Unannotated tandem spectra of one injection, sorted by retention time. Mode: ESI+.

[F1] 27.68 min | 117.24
strong (>30%): 72.73
medium (5-30%): 68.62 56.72 61.73 82.63 58.70 88.43 55.84 98.42 85.54 77.60 99.37 96.39 89.48 91.48 92.97 84.96 112.99
weak (<5%): 73.89

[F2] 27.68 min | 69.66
strong (>30%): 56.72
medium (5-30%): 58.70 56.76 67.18 54.74
weak (<5%): 57.71

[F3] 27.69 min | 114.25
strong (>30%): 73.57
medium (5-30%): 56.72 86.51 82.55 82.57 90.49 86.54 101.34 76.10 86.39 104.38 86.51 114.25 57.74 91.43 72.57 85.59

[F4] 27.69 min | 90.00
strong (>30%): 56.72 82.49 58.70 60.68
medium (5-30%): 73.57 77.09 79.56 71.65 76.11 71.15 84.54 83.48
weak (<5%): 82.96 80.52 76.56 84.48 83.23

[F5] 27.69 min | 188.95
strong (>30%): 188.95
medium (5-30%): 171.02 118.32 91.53 116.32
weak (<5%): 172.01 89.53 68.73 169.01 168.01 90.53 63.65 130.23 117.32 115.34 145.13 128.16 144.16 79.64 170.01 143.15 55.84

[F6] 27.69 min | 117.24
strong (>30%): 72.73
medium (5-30%): 56.72 68.62 73.62 75.56 58.70 58.83 61.73 89.43 56.83 77.62 70.65 89.49 111.32 113.25

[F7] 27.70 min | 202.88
strong (>30%): 184.93
medium (5-30%): 202.88 185.93 85.49 89.49 105.39 72.58 140.15 141.15 78.64 100.42 116.33 119.28 103.42 51.85 82.58 77.64 129.13 128.23 142.14
weak (<5%): 129.23 198.75

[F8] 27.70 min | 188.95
strong (>30%): 188.95 171.02
medium (5-30%): 118.32 143.15 91.53 144.15 89.54
weak (<5%): 132.12 168.01 119.32 169.01 77.64 85.47 102.33 142.15 171.96 63.66 91.48 115.34 169.02 161.05 172.02

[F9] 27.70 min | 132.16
strong (>30%): 61.73 89.49
medium (5-30%): 91.47 79.58 56.72 63.71 73.57 67.63 69.74 74.13 47.84 54.80 56.83 70.73 57.83 69.61

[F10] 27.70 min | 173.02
strong (>30%): 173.02
medium (5-30%): 88.52 119.23 91.47 144.14 132.16 117.32 91.38 67.74 109.31 81.56 89.49 68.73 77.93 118.32 150.05
weak (<5%): 91.54 116.32 121.28 61.73 132.15 126.16

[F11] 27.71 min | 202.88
strong (>30%): 184.93
medium (5-30%): 202.88 106.40 185.94 135.10 128.23 117.24 129.22 130.23 155.07 82.58 77.64 157.07 85.49 162.94 105.41 129.23 102.42 130.21 167.01 102.47 127.14

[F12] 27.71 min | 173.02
strong (>30%): 173.02
medium (5-30%): 132.16 88.52 77.64 130.23 91.38 89.49 63.71
weak (<5%): 119.25 91.47 171.02 70.73 81.56 103.42 90.43 85.47 137.19 109.31 143.14 117.32 132.09 155.07

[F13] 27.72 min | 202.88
strong (>30%): 184.93 202.88
medium (5-30%): 130.23 82.58 130.21 73.57 102.42 138.08 105.41 167.00 144.12 157.07 77.64 130.18 156.07 116.33 160.95 185.94 126.16 161.89 84.52 117.32

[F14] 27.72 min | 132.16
strong (>30%): 89.49 61.73 63.71 79.58
medium (5-30%): 91.47 69.62 91.38 56.83 119.24 56.72 89.40 72.57 58.75 86.62 92.38 56.72 95.94

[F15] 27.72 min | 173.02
strong (>30%): 173.02
medium (5-30%): 132.16 88.52 119.23 144.14 150.05 117.32
weak (<5%): 77.64 104.38 89.49 91.38 132.08 172.99 109.32 118.32 68.73 105.35 103.43 119.72 79.58 91.47 113.25

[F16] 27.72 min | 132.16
strong (>30%): 61.73 89.49 63.71 91.47 79.58
medium (5-30%): 81.56 46.84 119.25 84.04 106.42 92.95 132.09 56.83 69.63 56.72 84.48 85.47 93.36 117.26 132.07

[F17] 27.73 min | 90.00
strong (>30%): 78.59 83.54 77.09
medium (5-30%): 87.52 56.72 86.02 69.67 72.14 82.49 67.18 76.11 79.09 58.70 73.58 87.01 84.54 77.59
weak (<5%): 79.58 72.57 66.19 55.29 85.01

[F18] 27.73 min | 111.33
strong (>30%): 83.54 78.59 69.67 98.42 87.52 80.57 67.18 79.58 84.04 89.50
medium (5-30%): 86.02 88.51 71.60 82.50 79.09 97.92 100.35 58.26 70.73 88.01 89.00 77.09

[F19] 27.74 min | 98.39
strong (>30%): 77.62 83.54 72.67 78.59
medium (5-30%): 77.09 87.52 56.72 63.74 61.73 66.20 93.46 69.69 88.50 57.72 79.57 79.09 91.97 72.60 90.97 98.42

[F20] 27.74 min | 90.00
strong (>30%): 87.52 83.54 78.59 67.18 56.72 73.57
medium (5-30%): 77.09 69.66 82.50 72.14 72.58 79.09 58.25 86.02 77.12 70.68 89.98 76.10 78.10 88.01 76.19 77.60

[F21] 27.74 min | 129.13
strong (>30%): 89.48 117.25 61.73 79.58 89.49 56.72
medium (5-30%): 68.62 60.68 129.13 100.43 91.98 46.93 125.17 82.63 69.65 84.62 74.65 70.74 86.54 90.06

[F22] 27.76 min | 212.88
strong (>30%): 212.88 197.90 169.01 170.01
medium (5-30%): 83.50 144.16 138.08 91.53 173.02 138.15 66.74 180.80 126.18 130.23 155.07 86.62 156.05 171.01
weak (<5%): 117.32 138.83 132.08 93.36

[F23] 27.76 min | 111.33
strong (>30%): 78.59 69.66 83.55 98.41 88.51 99.41 58.70 84.54 97.43 56.72
medium (5-30%): 100.35 79.09 61.73 89.49 79.58 82.50 90.00 77.09 90.97 88.99 90.99 84.04

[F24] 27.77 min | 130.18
strong (>30%): 89.48
medium (5-30%): 79.58 61.73 89.49 117.25 86.54 74.65 102.40 107.34 101.90 73.57
weak (<5%): 130.18 88.99 130.33 90.43 98.36 69.62 108.29

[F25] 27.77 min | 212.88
strong (>30%): 212.88 169.01 170.01
medium (5-30%): 197.90 144.15 158.95 161.89 132.09 195.74 198.90 199.85 142.15 121.19 138.24 119.31 166.94 152.96
weak (<5%): 171.01 115.33

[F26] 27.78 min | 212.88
strong (>30%): 212.88 170.01 169.01
medium (5-30%): 197.90 117.32 93.52 129.23 137.11 85.49 170.84 155.07 142.15 119.32
weak (<5%): 171.01 99.47 144.15 143.14 101.41 127.23 156.06 176.86 118.21

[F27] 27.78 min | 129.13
strong (>30%): 89.48 79.58 56.72 61.73 117.25 89.49
medium (5-30%): 86.54 119.22 88.61 97.43 84.59 117.24 88.00 94.43 88.49 106.29 125.17
weak (<5%): 105.85 129.16

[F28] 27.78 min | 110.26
strong (>30%): 56.72 110.26 58.70 100.35 72.14
medium (5-30%): 82.49 90.97 68.62 72.58 60.68 78.08 73.58 69.62 82.61 85.52 57.74 89.98 58.26 100.33
weak (<5%): 82.98

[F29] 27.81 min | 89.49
strong (>30%): 83.54 69.67 78.59 72.14 86.02 56.72 67.18 77.09 87.52
medium (5-30%): 84.04 85.03 79.09 73.57 65.21 76.11 77.15 82.50 77.59 81.07 76.10 45.90 72.57

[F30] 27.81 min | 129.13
strong (>30%): 89.48 61.73 89.49 56.72
medium (5-30%): 79.58 107.33 86.54 127.16 70.73 88.99 77.61 66.72 68.62 84.62 88.44 129.13 97.44 99.37 117.25

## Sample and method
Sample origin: Pseudomonas aeruginosa
Mass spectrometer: timsTOF Pro
Sample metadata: method: reversed-phase C18 LC-MS, ESI positive, timsTOF Pro; strain: isolate MHH16050; medium: LB medium; extract: methanol; time: grown to OD600 about 2; material: bacterial cell pellet
Project: Pseudomonas aeruginosa clinical isolates
